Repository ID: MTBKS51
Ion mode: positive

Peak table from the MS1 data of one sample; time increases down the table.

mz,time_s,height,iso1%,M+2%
186.956,8,4.6e1,-,-
186.962,10,4.5e1,-,-
186.958,14,4.3e1,-,-
143.959,16,4.5e1,-,-
130.010,16,3.1e1,-,-
182.975,17,3.0e1,-,-
128.951,23,5.9e1,-,-
143.961,24,4.7e1,-,-
145.932,29,4.2e1,-,-
114.968,30,2.9e1,-,-
182.971,31,3.4e1,-,-
142.962,31,3.2e1,-,-
158.006,32,5.8e1,-,-
117.937,33,3.7e1,-,-
143.960,35,3.9e1,-,-
118.944,36,3.8e1,-,-
158.003,38,6.4e1,-,-
143.963,38,4.3e1,-,-
186.958,38,3.6e1,-,-
118.942,40,3.0e1,-,-
112.113,41,5.0e1,16,-
129.140,42,5.7e1,-,-
268.950,43,1.1e2,-,-
214.916,43,1.0e2,-,-
263.937,43,8.0e1,-,-
183.965,43,7.2e1,-,-
270.948,43,6.5e1,-,-
265.934,43,6.2e1,-,-
414.884,43,6.1e1,-,-
105.005,43,5.8e1,12,29
656.870,43,5.3e1,-,-
133.001,43,5.0e1,-,-
151.951,43,4.7e1,-,-
153.034,43,3.2e1,-,-
638.889,43,1.2e2,-,-
202.974,43,1.1e2,-,-
382.930,43,1.0e2,-,-
184.963,43,1.0e2,-,-
384.926,43,9.6e1,-,-
201.976,43,9.2e1,-,-
410.923,43,8.2e1,-,-
123.042,43,8.1e1,-,-
383.931,43,7.4e1,-,-
100.025,43,6.4e1,-,-
428.899,43,6.3e1,-,-
412.926,43,6.0e1,-,-
524.905,43,5.4e1,-,-
296.945,43,5.3e1,-,-
655.867,43,4.9e1,-,-
224.906,43,4.4e1,-,-
427.899,43,4.3e1,-,-
242.003,43,4.2e1,-,-
541.881,43,4.0e1,-,-
110.269,43,3.9e1,-,-
672.836,43,3.8e1,-,-
416.876,43,3.0e1,-,-
105.965,44,3.6e1,-,-
152.036,44,3.5e1,-,-
116.988,44,3.4e1,-,-
149.957,44,6.3e1,-,-
130.018,44,4.2e1,-,-
153.952,44,3.1e1,-,-
115.991,44,2.9e1,-,-
1388.303,47,1.1e2,-,-
1216.387,47,9.1e1,-,-
1179.413,47,8.1e1,-,-
927.521,47,8.0e1,-,-
131.056,50,1.0e2,-,-
446.760,50,9.0e1,-,-
184.074,50,8.7e1,-,-
484.712,50,6.6e1,-,-
381.082,51,8.1e1,-,-
104.402,51,5.0e1,-,-
134.050,51,4.2e1,-,-
102.055,52,9.2e1,-,-
176.106,52,1.2e2,-,-
186.021,52,5.2e1,-,-
605.021,54,6.0e1,-,-
405.006,54,4.4e1,-,-
301.049,54,6.0e1,-,-
1201.235,55,1.0e2,-,-
263.088,55,9.6e1,-,-
228.053,55,9.4e1,-,-
174.041,55,7.1e1,-,-
824.160,55,6.0e1,-,-
448.167,56,1.1e2,-,-
476.165,56,1.1e2,-,-
819.133,56,8.6e1,-,-
738.161,56,4.9e1,-,-
134.046,56,4.0e1,-,-
462.189,56,3.5e1,-,-
163.060,56,8.1e1,-,-
133.061,56,7.2e1,-,-
348.070,56,6.9e1,-,-
124.040,56,6.9e1,-,-
875.115,56,6.1e1,-,-
157.013,56,5.7e1,-,-
177.042,56,5.4e1,-,-
189.041,56,4.7e1,-,-
308.096,56,3.2e1,-,-
